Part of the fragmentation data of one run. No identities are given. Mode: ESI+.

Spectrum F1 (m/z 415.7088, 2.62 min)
132.0273(999)|86.0115(205)|86.0478(193)|129.0632(142)|133.0304(102)|244.1090(86)|84.0323(77)|268.1090(60)|183.0862(57)|173.0965(54)|171.0820(53)|197.1354(51)|286.1236(48)|173.0238(47)|189.0924(45)|149.0245(42)|207.0945(42)|120.0402(40)

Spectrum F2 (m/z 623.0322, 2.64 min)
623.0322(999)|540.0026(967)|477.9827(358)|558.0145(315)|475.9871(221)|393.9612(187)|455.9788(163)|413.9678(149)|415.9645(124)|541.0047(105)|331.9404(84)|351.9495(68)|289.9247(62)|457.9753(48)

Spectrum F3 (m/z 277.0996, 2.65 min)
120.0402(999)|98.9310(247)|83.9963(179)|116.9458(169)|166.0553(162)|121.0431(115)|150.9344(73)|103.0092(67)|152.9738(65)|134.9590(64)|176.9775(56)|186.0601(49)|194.9717(46)|132.9202(45)|93.0225(43)

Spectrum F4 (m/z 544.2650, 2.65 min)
132.0275(999)|86.0484(240)|201.0601(145)|173.0620(91)|299.1526(76)|408.1833(73)|133.0303(71)|86.0105(70)|386.1994(63)|258.0903(63)|322.1618(59)|413.1879(59)|455.7256(58)|186.0954(58)|189.0580(58)|527.2442(55)|173.0269(49)|143.0829(49)|501.2215(49)|129.0650(47)|245.0915(43)|171.0435(41)|205.1123(41)|136.0380(41)

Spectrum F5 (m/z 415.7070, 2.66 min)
132.0274(999)|86.0484(245)|86.0130(158)|84.0335(157)|129.0625(153)|143.0812(142)|229.1286(139)|133.0318(111)|226.0954(92)|201.0979(84)|155.0851(80)|284.0973(74)|337.0845(72)|386.2258(70)|132.0642(69)|173.0246(69)|187.0762(67)|286.1235(64)|185.0644(62)|351.0735(62)|197.1350(61)|370.1453(60)|244.1087(57)|242.0536(55)|283.1335(53)|301.1389(52)|355.1499(52)|87.0518(52)|312.1199(50)|312.1690(50)|173.0593(50)|145.0217(49)|258.1313(46)|251.0593(45)|272.0638(45)|214.9920(45)

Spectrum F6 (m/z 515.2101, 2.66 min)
136.0382(999)|120.0413(402)|265.0986(359)|223.0827(227)|293.0981(175)|231.0896(165)|259.0850(98)|249.1021(92)|137.0405(83)|294.1008(60)|147.0098(54)|187.0815(53)|266.1018(53)|224.0862(45)|121.0437(45)|132.0276(42)

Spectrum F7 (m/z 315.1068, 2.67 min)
149.0248(999)|104.9896(506)|116.9441(132)|98.9299(115)|292.9725(95)|194.9716(75)|150.0270(64)|110.0285(59)|86.0472(59)|127.0487(42)|154.0506(41)

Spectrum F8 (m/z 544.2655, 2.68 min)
132.0278(999)|337.0896(287)|173.0608(160)|86.0477(141)|299.1538(135)|189.0575(134)|133.0290(131)|86.0101(124)|386.1945(123)|527.2363(110)|300.1551(101)|283.0822(92)|215.1116(82)|143.0823(79)|116.0277(78)|120.0396(77)|338.0882(75)|305.1177(72)|213.1376(72)|430.1817(65)|542.2798(64)|242.1310(63)|370.1971(62)|245.0976(61)|421.2259(61)|230.0985(61)|499.2446(60)|519.1232(60)|245.1274(58)|199.0430(57)|371.1709(55)|129.0667(54)|303.0333(54)|453.1982(53)|501.2279(53)|201.0928(52)

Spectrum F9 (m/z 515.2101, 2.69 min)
136.0385(999)|120.0408(693)|265.0979(421)|231.0894(265)|223.0852(245)|189.0590(230)|293.0975(225)|249.1026(140)|102.0123(126)|129.0654(124)|187.0778(121)|86.0478(117)|137.0401(114)|116.0300(93)|132.0259(91)|171.0752(87)|155.0474(84)|173.0610(84)|288.1383(81)|266.1015(79)|166.0521(78)|203.0776(74)|70.0154(73)|244.1071(70)|173.0296(69)|86.0134(69)|260.0966(64)|207.0907(64)|121.0428(62)|206.0457(62)|397.1925(61)|145.9929(60)|286.0793(59)|231.0300(59)|472.0900(58)|254.1061(57)

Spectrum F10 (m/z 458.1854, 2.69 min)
136.0383(999)|277.0976(191)|265.0970(186)|229.1285(179)|132.0271(127)|120.0416(113)|166.0525(91)|116.0293(90)|301.0992(88)|231.0816(86)|173.0579(82)|183.0811(82)|292.9548(80)|331.2005(79)|213.1006(77)|229.0929(75)|169.1063(73)|199.0831(73)|130.0536(70)|102.0084(69)|147.0113(67)|185.1322(61)|70.0121(61)|185.0679(61)|253.0741(60)|248.0658(59)|243.0689(57)|185.1016(56)|211.0857(56)|228.1223(56)|352.0968(56)|84.0328(55)|183.1181(55)

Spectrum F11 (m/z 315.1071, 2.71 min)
149.0245(999)|104.9909(287)|150.0279(102)|116.9477(70)|86.0489(53)|194.9671(46)|176.9613(46)

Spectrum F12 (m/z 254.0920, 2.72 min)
94.9781(999)|112.9930(737)|132.9209(149)|98.9314(141)|150.9345(130)|86.0476(109)|148.9360(95)|136.0401(76)|116.9467(63)|95.9798(54)|134.9579(51)|212.9839(51)

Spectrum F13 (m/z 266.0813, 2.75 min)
120.0399(999)|202.0589(270)|180.9986(140)|103.0104(120)|107.0066(113)|121.0451(95)|166.0525(91)|131.0119(57)|162.9877(52)|174.0637(45)|152.9681(42)

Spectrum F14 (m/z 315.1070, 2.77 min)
149.0240(999)|104.9896(357)|188.0423(169)|130.0265(99)|150.0247(58)|146.0240(55)|70.0122(52)|98.9306(49)|159.0584(45)|116.9440(41)

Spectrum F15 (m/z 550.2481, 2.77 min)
136.0385(999)|223.0818(306)|239.0786(137)|197.1016(132)|137.0415(117)|429.2025(95)|205.0702(94)|225.0951(89)|312.1388(81)|224.0849(80)|284.1414(71)|294.1271(60)|337.0922(59)|177.0724(43)|251.0802(41)

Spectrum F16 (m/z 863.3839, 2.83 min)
863.3856(999)|482.2192(644)|567.2377(497)|510.2177(473)|732.3208(349)|464.2067(295)|397.1246(295)|351.1162(233)|733.3270(213)|686.3203(207)|528.2258(191)|714.3137(176)|225.0639(172)|585.2526(168)|704.3315(157)|511.2188(150)|369.1288(141)|568.2348(135)|415.1325(131)|336.1388(125)|483.2224(124)|286.1230(121)|399.1754(118)|279.1140(108)|132.0264(101)|258.1263(100)|462.2306(98)|734.3365(97)|715.3173(94)|343.1425(81)|465.2126(78)|500.2345(77)|286.0850(76)|215.0743(75)|549.2266(75)|845.3773(73)

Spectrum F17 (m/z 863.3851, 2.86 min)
863.3859(999)|482.2168(524)|567.2365(514)|732.3206(410)|510.2159(396)|397.1240(301)|464.2052(275)|351.1147(270)|528.2238(224)|132.0253(215)|399.1775(201)|258.1232(183)|568.2429(181)|704.3268(179)|225.0629(172)|705.3308(142)|714.3161(132)|734.3350(126)|733.3224(123)|586.2601(118)|585.2545(111)|239.0660(104)|398.1314(98)|201.0956(97)|286.0870(97)|483.2205(95)|490.2186(89)|415.1265(87)|254.0927(86)|462.2314(86)|621.2871(84)|465.2058(81)|279.1184(75)|603.2773(75)|216.0774(73)|529.2358(72)

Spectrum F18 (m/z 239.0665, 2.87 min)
98.9309(999)|116.9447(614)|152.9718(221)|134.9594(203)|120.0390(68)|176.9769(52)

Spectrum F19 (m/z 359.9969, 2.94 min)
163.0427(999)|104.9894(393)|292.9676(148)|164.0461(75)|120.0412(59)|227.0468(50)|274.9548(47)|105.9916(45)|257.1249(45)|234.9368(43)|316.9442(43)|207.0755(41)

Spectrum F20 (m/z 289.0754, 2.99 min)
137.0093(999)|118.9955(631)|120.0034(370)|93.9937(317)|96.0091(100)|138.0116(73)|135.0182(64)|80.9948(59)|132.0063(59)|91.9791(55)|108.9977(49)|221.0327(48)|124.0117(46)|152.0093(45)|170.0419(44)|92.0021(44)|212.0428(41)

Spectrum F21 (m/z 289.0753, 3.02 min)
137.0100(999)|118.9962(871)|120.0025(458)|93.9940(431)|96.0102(119)|110.0301(118)|135.0159(118)|94.9772(111)|124.0088(94)|129.9922(92)|197.0554(92)|138.0138(87)|152.0129(79)|104.9956(77)|121.0066(76)|150.9322(67)|92.0060(64)|98.9301(61)|132.0074(60)|223.1335(56)|111.0350(53)|125.0160(49)|108.9976(48)|97.0178(47)|152.9742(47)|226.0393(45)|247.0648(45)|179.0708(44)|204.0840(44)|80.9951(43)

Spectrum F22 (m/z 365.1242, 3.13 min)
195.0346(999)|231.0473(167)|160.9782(148)|247.0266(132)|163.0116(126)|196.0383(109)|142.9655(99)|178.9913(89)|144.9983(76)|213.0334(49)

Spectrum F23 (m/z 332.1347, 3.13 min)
149.0245(999)|104.9898(288)|160.9790(205)|142.9656(193)|178.9919(148)|124.9516(112)|150.0283(69)

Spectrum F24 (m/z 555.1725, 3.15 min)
247.0267(999)|160.9791(500)|178.9922(497)|315.0594(434)|142.9656(398)|229.0141(388)|124.9516(259)|211.0020(143)|383.0916(100)|248.0303(88)|401.1026(84)|297.0479(80)|333.0709(62)|265.0395(60)|316.0618(59)

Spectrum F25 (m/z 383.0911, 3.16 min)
160.9797(999)|178.9927(867)|142.9663(787)|124.9512(478)|247.0252(235)|229.0110(94)|211.0004(48)|130.9697(42)|143.9656(41)

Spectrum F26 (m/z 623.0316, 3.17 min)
623.0317(999)|540.0026(835)|477.9836(321)|558.0138(304)|475.9876(197)|455.9809(179)|393.9600(173)|415.9627(108)|413.9676(102)|331.9399(97)|541.0060(93)|351.9471(70)|289.9243(48)|353.9436(42)|457.9766(42)|290.9098(36)|395.9558(36)|291.9214(36)

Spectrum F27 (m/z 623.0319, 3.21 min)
623.0318(999)|540.0030(794)|477.9838(336)|558.0146(301)|475.9868(168)|393.9596(151)|455.9799(147)|413.9658(116)|415.9642(105)|541.0037(103)|351.9463(70)|331.9393(63)|457.9731(53)|289.9231(48)|353.9431(42)|395.9558(41)

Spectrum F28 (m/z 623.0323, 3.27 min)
623.0316(999)|540.0027(829)|477.9837(376)|558.0133(298)|393.9592(208)|475.9866(182)|455.9810(161)|415.9635(125)|413.9645(112)|541.0056(109)|331.9396(99)|351.9465(89)|353.9434(47)|457.9791(45)|289.9232(43)|333.9340(40)

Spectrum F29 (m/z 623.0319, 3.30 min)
623.0329(999)|540.0026(821)|477.9833(361)|558.0129(322)|475.9871(191)|455.9800(189)|393.9583(165)|415.9621(140)|413.9651(115)|541.0075(100)|351.9454(78)|331.9381(75)|289.9255(48)|457.9779(45)|353.9440(39)

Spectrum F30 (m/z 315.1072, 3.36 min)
149.0254(999)|104.9898(493)|150.0284(168)|292.9653(56)|98.9304(54)|116.9448(46)

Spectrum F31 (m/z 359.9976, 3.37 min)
163.0421(999)|104.9899(352)|292.9657(149)|164.0469(86)|256.9407(71)|165.0538(59)|109.0195(48)|107.0427(45)|98.9314(42)|116.9423(41)|287.0822(41)

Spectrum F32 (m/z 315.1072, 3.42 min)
149.0250(999)|104.9900(595)|292.9662(123)|98.9297(113)|150.0286(86)|176.9611(77)|134.9579(77)|116.9462(73)|133.0644(67)|152.9742(59)|256.9463(59)|84.0317(46)|160.9794(42)

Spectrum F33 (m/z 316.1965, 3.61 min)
144.0294(999)|158.0474(249)|116.0295(201)|204.0601(126)|149.0251(122)|145.0336(94)|270.1873(61)|104.9898(51)|316.1954(41)

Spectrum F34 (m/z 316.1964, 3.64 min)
144.0296(999)|158.0477(225)|116.0298(178)|149.0248(137)|204.0601(119)|104.9891(75)|145.0318(74)|270.1858(48)

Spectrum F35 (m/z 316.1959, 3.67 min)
144.0298(999)|149.0242(309)|158.0475(251)|116.0295(177)|204.0601(148)|104.9896(132)|145.0335(89)|270.1865(72)|150.0279(50)|316.1952(41)

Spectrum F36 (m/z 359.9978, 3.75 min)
163.0425(999)|104.9900(490)|292.9653(124)|164.0470(124)|123.0423(53)|274.9554(53)|80.9006(45)

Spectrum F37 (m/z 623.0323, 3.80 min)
623.0318(999)|540.0015(789)|558.0139(331)|477.9826(320)|475.9896(191)|393.9609(136)|455.9801(130)|413.9682(104)|331.9384(93)|415.9623(90)|351.9485(85)|541.0066(82)|457.9742(56)|289.9247(49)|287.9292(43)|411.9712(42)|478.9790(40)

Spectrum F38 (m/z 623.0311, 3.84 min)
623.0325(999)|540.0027(859)|477.9838(323)|558.0135(311)|475.9883(148)|393.9637(123)|415.9643(113)|413.9681(104)|455.9774(103)|541.0063(96)|351.9472(76)|331.9392(52)|478.9874(42)|289.9245(39)

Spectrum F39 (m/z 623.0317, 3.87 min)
623.0317(999)|540.0031(784)|477.9837(340)|558.0135(285)|475.9881(163)|393.9598(140)|455.9797(118)|415.9655(117)|541.0049(112)|331.9381(90)|413.9656(82)|351.9511(56)|478.9808(50)|353.9416(47)|289.9231(44)|395.9565(42)|457.9792(42)

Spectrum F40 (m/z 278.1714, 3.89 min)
191.0568(999)|233.1095(972)|117.0288(696)|218.0835(631)|205.0739(581)|105.0263(526)|155.0515(423)|91.0074(414)|278.1715(404)|204.0663(329)|179.0543(306)|203.0585(292)|178.0472(261)|192.0624(247)|129.0310(245)|234.1125(151)|193.0725(145)|219.0862(130)|115.0126(119)|217.0753(104)|206.0770(92)|141.0332(74)|118.0319(65)|156.0549(63)|207.0896(53)|106.0305(49)|84.0323(47)|180.0583(43)

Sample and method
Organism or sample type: Photobacterium galatheae
MS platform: impact HD
Study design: Four DSMZ bacterial strains were cultured in four DSMZ media at two temperatures and extracted with methanol or water by C18 SPE. The exometabolome was profiled by LC-MS/MS to validate the predicted ngercheumicin nonribosomal peptide cluster of Photobacterium galatheae.
Setting: growth temperature 28 C
Medium: DSMZ medium 514
Extract: water
Strain: DSM 100496
Dataset: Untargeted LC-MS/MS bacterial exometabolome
